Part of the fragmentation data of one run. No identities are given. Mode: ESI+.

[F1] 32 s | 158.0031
* 78.997 -> 82
* 97.008 -> 435
* 106.992 -> 390
* 125.003 -> 1000

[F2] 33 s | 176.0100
* 97.008 -> 261
* 106.992 -> 353
* 125.003 -> 1000
* 158.003 -> 219
* 176.014 -> 152

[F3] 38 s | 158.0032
* 78.997 -> 70
* 97.008 -> 438
* 106.992 -> 347
* 125.003 -> 1000

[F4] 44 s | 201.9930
* 78.997 -> 94
* 97.008 -> 789
* 102.092 -> 60
* 120.024 -> 314
* 130.008 -> 571
* 148.019 -> 1000
* 161.003 -> 41

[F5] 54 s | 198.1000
* 112.059 -> 51
* 138.066 -> 431
* 139.070 -> 1000

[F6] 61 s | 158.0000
* 78.997 -> 63
* 97.008 -> 440
* 106.992 -> 373
* 125.003 -> 1000

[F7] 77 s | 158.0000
* 78.997 -> 59
* 97.008 -> 445
* 106.992 -> 372
* 125.003 -> 1000

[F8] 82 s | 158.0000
* 78.997 -> 63
* 97.008 -> 435
* 106.992 -> 362
* 125.003 -> 1000

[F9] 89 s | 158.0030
* 78.997 -> 62
* 97.008 -> 425
* 106.992 -> 359
* 112.076 -> 51
* 125.003 -> 1000

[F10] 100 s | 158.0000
* 78.997 -> 62
* 97.008 -> 422
* 106.992 -> 341
* 112.076 -> 124
* 116.071 -> 48
* 125.003 -> 1000

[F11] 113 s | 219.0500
* 87.044 -> 73
* 112.991 -> 73
* 115.007 -> 89
* 131.002 -> 212
* 133.017 -> 484
* 149.013 -> 177
* 151.028 -> 381
* 189.044 -> 453
* 191.059 -> 1000
* 207.054 -> 145
* 209.070 -> 373

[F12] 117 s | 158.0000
* 78.997 -> 59
* 97.008 -> 437
* 106.992 -> 357
* 112.076 -> 75
* 125.003 -> 1000

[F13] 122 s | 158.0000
* 78.997 -> 56
* 97.008 -> 432
* 106.992 -> 360
* 112.076 -> 55
* 125.003 -> 1000

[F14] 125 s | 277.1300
* 259.115 -> 1000
* 277.126 -> 978

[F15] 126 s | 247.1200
* 215.089 -> 1000
* 229.105 -> 90

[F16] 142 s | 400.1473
* 81.045 -> 50
* 115.021 -> 103
* 120.048 -> 114
* 122.071 -> 1000
* 123.079 -> 65
* 124.087 -> 43
* 167.094 -> 59
* 241.112 -> 206
* 400.147 -> 708

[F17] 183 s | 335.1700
* 303.141 -> 1000
* 317.115 -> 56
* 317.157 -> 639
* 335.166 -> 798

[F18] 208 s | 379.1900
* 122.072 -> 71
* 199.111 -> 35
* 227.108 -> 36
* 301.115 -> 43
* 315.120 -> 70
* 333.137 -> 50
* 343.121 -> 37
* 347.125 -> 67
* 347.168 -> 561
* 361.094 -> 43
* 361.137 -> 91
* 361.184 -> 749
* 379.194 -> 1000

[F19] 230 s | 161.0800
* 84.081 -> 67
* 138.034 -> 73
* 138.068 -> 237
* 147.073 -> 1000

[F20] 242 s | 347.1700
* 138.055 -> 13
* 166.050 -> 16
* 182.081 -> 14
* 226.088 -> 18
* 241.099 -> 27
* 255.112 -> 18
* 269.092 -> 20
* 273.121 -> 13
* 275.147 -> 128
* 287.103 -> 46
* 289.162 -> 72
* 301.063 -> 12
* 301.116 -> 35
* 315.134 -> 18
* 319.127 -> 12
* 329.107 -> 26
* 329.143 -> 13
* 347.167 -> 1000

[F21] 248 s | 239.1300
* 133.076 -> 141
* 147.056 -> 50
* 161.071 -> 85
* 179.082 -> 151
* 193.100 -> 52
* 207.077 -> 1000
* 207.098 -> 47
* 221.093 -> 785
* 221.116 -> 41
* 239.127 -> 545

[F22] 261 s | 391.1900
* 122.071 -> 34
* 149.024 -> 309
* 167.035 -> 36
* 267.145 -> 35
* 275.147 -> 14
* 319.173 -> 174
* 327.122 -> 17
* 333.188 -> 179
* 373.131 -> 32
* 391.194 -> 1000

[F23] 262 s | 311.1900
* 159.081 -> 26
* 161.097 -> 28
* 173.097 -> 25
* 177.091 -> 28
* 187.076 -> 24
* 191.107 -> 30
* 205.086 -> 28
* 219.101 -> 32
* 233.081 -> 24
* 247.097 -> 26
* 247.138 -> 27
* 253.141 -> 38
* 265.106 -> 33
* 275.129 -> 25
* 279.168 -> 55
* 293.100 -> 32
* 293.144 -> 31
* 311.194 -> 1000

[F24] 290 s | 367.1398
* 213.128 -> 178
* 215.108 -> 251
* 229.123 -> 211
* 243.102 -> 197
* 257.118 -> 176
* 261.112 -> 188
* 275.129 -> 188
* 285.116 -> 253
* 285.144 -> 210
* 289.107 -> 182
* 303.123 -> 300
* 303.159 -> 184
* 321.134 -> 210
* 331.118 -> 222
* 331.155 -> 199
* 349.129 -> 450
* 349.168 -> 180
* 367.137 -> 1000

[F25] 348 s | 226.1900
* 84.960 -> 63
* 148.084 -> 61
* 156.139 -> 1000
* 162.008 -> 78
* 166.094 -> 76
* 183.149 -> 639
* 208.141 -> 63

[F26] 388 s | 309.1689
* 95.086 -> 108
* 107.086 -> 140
* 109.065 -> 110
* 109.101 -> 239
* 123.081 -> 144
* 135.081 -> 112
* 145.102 -> 112
* 159.117 -> 109
* 171.117 -> 112
* 175.112 -> 105
* 217.123 -> 127
* 245.154 -> 202
* 249.111 -> 121
* 273.148 -> 204
* 291.122 -> 122
* 291.159 -> 190
* 291.195 -> 117
* 309.167 -> 1000

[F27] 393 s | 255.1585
* 87.044 -> 87
* 91.054 -> 804
* 107.086 -> 79
* 113.060 -> 89
* 123.081 -> 85
* 131.086 -> 86
* 133.102 -> 95
* 135.081 -> 182
* 149.097 -> 95
* 177.091 -> 95
* 177.128 -> 94
* 181.086 -> 152
* 191.143 -> 175
* 195.102 -> 268
* 209.153 -> 81
* 219.139 -> 93
* 237.149 -> 213
* 255.157 -> 1000

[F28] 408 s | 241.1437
* 93.070 -> 353
* 95.086 -> 80
* 107.086 -> 78
* 109.065 -> 58
* 111.081 -> 83
* 119.086 -> 92
* 121.101 -> 105
* 123.081 -> 89
* 139.076 -> 1000
* 149.096 -> 79
* 149.133 -> 91
* 159.117 -> 69
* 163.112 -> 59
* 177.128 -> 171
* 195.138 -> 732
* 205.123 -> 105
* 223.133 -> 215
* 241.142 -> 893

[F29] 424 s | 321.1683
* 95.086 -> 59
* 107.086 -> 73
* 109.065 -> 63
* 109.101 -> 55
* 159.081 -> 54
* 173.096 -> 52
* 173.133 -> 59
* 201.128 -> 60
* 215.143 -> 56
* 233.154 -> 60
* 243.138 -> 59
* 257.154 -> 91
* 261.149 -> 78
* 275.164 -> 73
* 285.149 -> 72
* 303.159 -> 175
* 303.196 -> 60
* 321.168 -> 1000

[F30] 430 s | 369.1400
* 101.060 -> 294
* 102.063 -> 84
* 337.116 -> 1000
* 369.143 -> 175

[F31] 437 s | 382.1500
* 140.068 -> 49
* 182.050 -> 589
* 194.050 -> 271
* 250.112 -> 1000
* 382.154 -> 417

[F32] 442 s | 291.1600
* 79.055 -> 10
* 81.070 -> 70
* 97.065 -> 37
* 99.081 -> 104
* 101.096 -> 23
* 115.076 -> 135
* 117.091 -> 50
* 157.123 -> 196
* 175.133 -> 14
* 273.148 -> 10
* 291.157 -> 1000

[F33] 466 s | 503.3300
* 122.072 -> 171
* 149.060 -> 259
* 249.131 -> 62
* 263.162 -> 1000

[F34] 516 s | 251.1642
* 95.049 -> 230
* 105.070 -> 307
* 107.086 -> 455
* 109.101 -> 1000
* 119.086 -> 220
* 121.101 -> 244
* 123.081 -> 236
* 123.117 -> 303
* 131.049 -> 211
* 131.086 -> 443
* 133.101 -> 574
* 145.101 -> 264
* 147.117 -> 376
* 157.101 -> 252
* 173.133 -> 673
* 175.112 -> 528
* 191.143 -> 824
* 233.154 -> 705

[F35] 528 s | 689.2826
* 212.108 -> 81
* 239.118 -> 70
* 240.126 -> 431
* 241.134 -> 676
* 254.107 -> 86
* 267.113 -> 1000
* 284.114 -> 100
* 285.123 -> 647
* 339.099 -> 765
* 353.112 -> 76
* 367.091 -> 233
* 385.104 -> 284
* 387.155 -> 336
* 403.209 -> 297
* 409.720 -> 62
* 607.221 -> 72
* 639.246 -> 207
* 671.398 -> 86

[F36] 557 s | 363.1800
* 275.198 -> 432
* 301.214 -> 133
* 317.208 -> 52
* 345.205 -> 260
* 363.178 -> 1000

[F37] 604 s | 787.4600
* 325.232 -> 83
* 351.251 -> 101
* 561.450 -> 1000
* 577.265 -> 42

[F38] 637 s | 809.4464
* 89.042 -> 39
* 125.000 -> 47
* 187.019 -> 49
* 198.966 -> 16
* 270.986 -> 93
* 273.180 -> 31
* 288.995 -> 27
* 299.197 -> 34
* 329.027 -> 166
* 555.222 -> 302
* 581.238 -> 203
* 581.322 -> 12
* 809.446 -> 1000

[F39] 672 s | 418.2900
* 88.061 -> 50
* 109.102 -> 62
* 123.081 -> 79
* 155.071 -> 129
* 169.087 -> 63
* 183.066 -> 130
* 243.833 -> 59
* 280.983 -> 67
* 418.294 -> 1000

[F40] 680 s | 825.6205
* 242.154 -> 273
* 243.137 -> 82
* 244.170 -> 59
* 260.164 -> 148
* 261.149 -> 66
* 270.149 -> 220
* 272.164 -> 46
* 288.159 -> 314
* 298.144 -> 51
* 306.170 -> 252
* 316.155 -> 198
* 334.165 -> 703
* 340.192 -> 55
* 352.176 -> 1000
* 358.202 -> 47
* 378.193 -> 43
* 404.208 -> 98
* 422.216 -> 50

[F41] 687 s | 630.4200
* 191.071 -> 88
* 205.086 -> 87
* 209.081 -> 663
* 233.082 -> 60
* 251.092 -> 1000
* 269.102 -> 221
* 325.164 -> 365
* 570.434 -> 100

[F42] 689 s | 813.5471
* 151.097 -> 44
* 240.175 -> 76
* 241.160 -> 69
* 259.169 -> 88
* 268.169 -> 162
* 286.180 -> 411
* 287.164 -> 201
* 296.164 -> 155
* 305.174 -> 151
* 314.175 -> 469
* 332.186 -> 744
* 333.171 -> 99
* 350.197 -> 254
* 360.180 -> 95
* 378.192 -> 106
* 392.207 -> 1000
* 410.218 -> 818
* 452.229 -> 104

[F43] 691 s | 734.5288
* 260.163 -> 354
* 306.171 -> 524
* 317.223 -> 313
* 345.217 -> 1000
* 369.216 -> 348
* 386.212 -> 295
* 389.211 -> 418
* 415.226 -> 498
* 433.233 -> 460
* 481.238 -> 314
* 518.422 -> 486
* 562.326 -> 328
* 674.451 -> 609

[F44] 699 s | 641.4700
* 153.055 -> 61
* 171.065 -> 150
* 205.170 -> 115
* 207.138 -> 58
* 216.139 -> 99
* 234.149 -> 123
* 235.133 -> 91
* 244.133 -> 61
* 262.144 -> 105
* 280.154 -> 430
* 289.191 -> 56
* 293.172 -> 146
* 298.165 -> 326
* 317.186 -> 140
* 335.197 -> 256
* 365.194 -> 86
* 417.298 -> 56
* 477.319 -> 1000

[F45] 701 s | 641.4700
* 153.055 -> 57
* 171.065 -> 44
* 174.128 -> 42
* 205.171 -> 40
* 216.139 -> 55
* 234.149 -> 60
* 262.144 -> 88
* 280.154 -> 142
* 322.165 -> 95
* 335.197 -> 97
* 340.177 -> 49
* 365.194 -> 77
* 477.319 -> 1000

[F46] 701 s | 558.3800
* 178.123 -> 23
* 179.071 -> 33
* 197.081 -> 41
* 206.118 -> 74
* 207.102 -> 32
* 216.102 -> 70
* 221.082 -> 21
* 234.113 -> 110
* 239.092 -> 63
* 252.123 -> 308
* 274.105 -> 50
* 303.156 -> 287
* 334.126 -> 31
* 385.224 -> 21
* 386.231 -> 179
* 446.252 -> 94
* 498.356 -> 297
* 558.377 -> 1000

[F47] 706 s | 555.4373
* 152.107 -> 60
* 162.128 -> 44
* 163.112 -> 55
* 180.102 -> 50
* 181.122 -> 43
* 190.123 -> 226
* 198.113 -> 62
* 208.133 -> 195
* 209.118 -> 57
* 236.128 -> 566
* 254.139 -> 1000
* 331.163 -> 162
* 366.264 -> 50
* 391.283 -> 43
* 443.289 -> 344

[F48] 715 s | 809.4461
* 198.965 -> 33
* 270.985 -> 95
* 273.180 -> 14
* 288.997 -> 34
* 299.197 -> 37
* 329.028 -> 169
* 555.222 -> 331
* 581.237 -> 171
* 809.446 -> 1000

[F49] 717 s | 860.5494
* 259.169 -> 19
* 268.169 -> 77
* 269.154 -> 20
* 286.180 -> 108
* 287.164 -> 33
* 296.165 -> 136
* 314.174 -> 249
* 316.191 -> 21
* 324.160 -> 41
* 332.185 -> 177
* 342.170 -> 98
* 360.180 -> 114
* 378.192 -> 103
* 628.382 -> 50
* 688.400 -> 47
* 740.508 -> 66
* 800.530 -> 160
* 860.550 -> 1000

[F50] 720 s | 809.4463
* 198.965 -> 25
* 270.986 -> 101
* 273.181 -> 24
* 288.996 -> 28
* 299.196 -> 40
* 329.028 -> 130
* 555.222 -> 315
* 581.238 -> 202
* 809.447 -> 1000

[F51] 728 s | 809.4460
* 198.965 -> 25
* 270.986 -> 110
* 273.181 -> 25
* 288.997 -> 29
* 299.196 -> 35
* 329.028 -> 152
* 555.222 -> 329
* 581.238 -> 223
* 809.446 -> 1000

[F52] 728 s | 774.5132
* 242.154 -> 104
* 243.138 -> 47
* 260.165 -> 67
* 261.149 -> 23
* 270.149 -> 85
* 288.159 -> 143
* 298.144 -> 27
* 306.170 -> 46
* 316.155 -> 90
* 334.165 -> 112
* 352.176 -> 67
* 430.222 -> 33
* 486.280 -> 34
* 542.344 -> 55
* 602.368 -> 61
* 654.469 -> 61
* 714.492 -> 176
* 774.514 -> 1000

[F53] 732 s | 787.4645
* 226.952 -> 42
* 277.155 -> 44
* 325.234 -> 51
* 351.256 -> 91
* 551.252 -> 47
* 561.450 -> 1000
* 577.267 -> 45
* 727.523 -> 155

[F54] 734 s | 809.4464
* 270.987 -> 84
* 288.997 -> 10
* 299.195 -> 35
* 329.027 -> 136
* 555.222 -> 243
* 581.239 -> 165
* 809.446 -> 1000

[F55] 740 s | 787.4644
* 277.155 -> 67
* 305.150 -> 275
* 325.235 -> 92
* 351.255 -> 133
* 561.450 -> 1000
* 577.266 -> 63
* 615.404 -> 61
* 705.541 -> 118
* 727.525 -> 335

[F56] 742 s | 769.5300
* 216.101 -> 58
* 276.121 -> 90
* 303.206 -> 469
* 317.186 -> 125
* 317.223 -> 180
* 343.202 -> 90
* 345.218 -> 946
* 388.247 -> 1000
* 389.208 -> 148
* 421.258 -> 129
* 445.270 -> 69
* 477.323 -> 130
* 519.367 -> 80
* 597.384 -> 68
* 769.534 -> 866

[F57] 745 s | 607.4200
* 153.091 -> 11
* 181.086 -> 13
* 192.066 -> 20
* 227.092 -> 55
* 258.149 -> 23
* 276.159 -> 65
* 277.162 -> 68
* 304.154 -> 51
* 305.158 -> 60
* 322.165 -> 241
* 323.169 -> 225
* 383.167 -> 11
* 417.286 -> 23
* 434.291 -> 28
* 435.295 -> 89
* 495.293 -> 78
* 547.410 -> 77
* 607.419 -> 1000

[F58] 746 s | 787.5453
* 90.977 -> 35
* 158.965 -> 31
* 193.135 -> 33
* 226.953 -> 86
* 259.146 -> 62
* 277.156 -> 92
* 305.149 -> 169
* 323.162 -> 67
* 325.236 -> 34
* 351.255 -> 28
* 361.213 -> 59
* 561.450 -> 617
* 577.267 -> 32
* 615.404 -> 63
* 705.537 -> 142
* 727.524 -> 610
* 787.547 -> 1000

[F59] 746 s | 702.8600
* 90.977 -> 373
* 158.964 -> 512
* 226.952 -> 1000
* 362.927 -> 200
* 430.915 -> 60

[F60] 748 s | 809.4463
* 119.969 -> 15
* 198.965 -> 18
* 253.834 -> 15
* 270.987 -> 97
* 273.180 -> 15
* 286.980 -> 20
* 299.197 -> 16
* 329.028 -> 172
* 411.419 -> 14
* 547.110 -> 14
* 555.222 -> 302
* 581.238 -> 170
* 809.446 -> 1000

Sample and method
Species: Pseudo-nitzschia delicatissima
Mass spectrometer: Q-Exactive
Preparation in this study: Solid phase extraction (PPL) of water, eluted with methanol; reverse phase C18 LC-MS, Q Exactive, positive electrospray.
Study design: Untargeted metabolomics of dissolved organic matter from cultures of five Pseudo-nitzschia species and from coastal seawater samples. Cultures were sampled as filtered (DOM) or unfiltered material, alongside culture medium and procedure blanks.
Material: culture dissolved organic matter
Extract: filtered (DOM)
Data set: Pseudonitzschia Metabolomes
Tags: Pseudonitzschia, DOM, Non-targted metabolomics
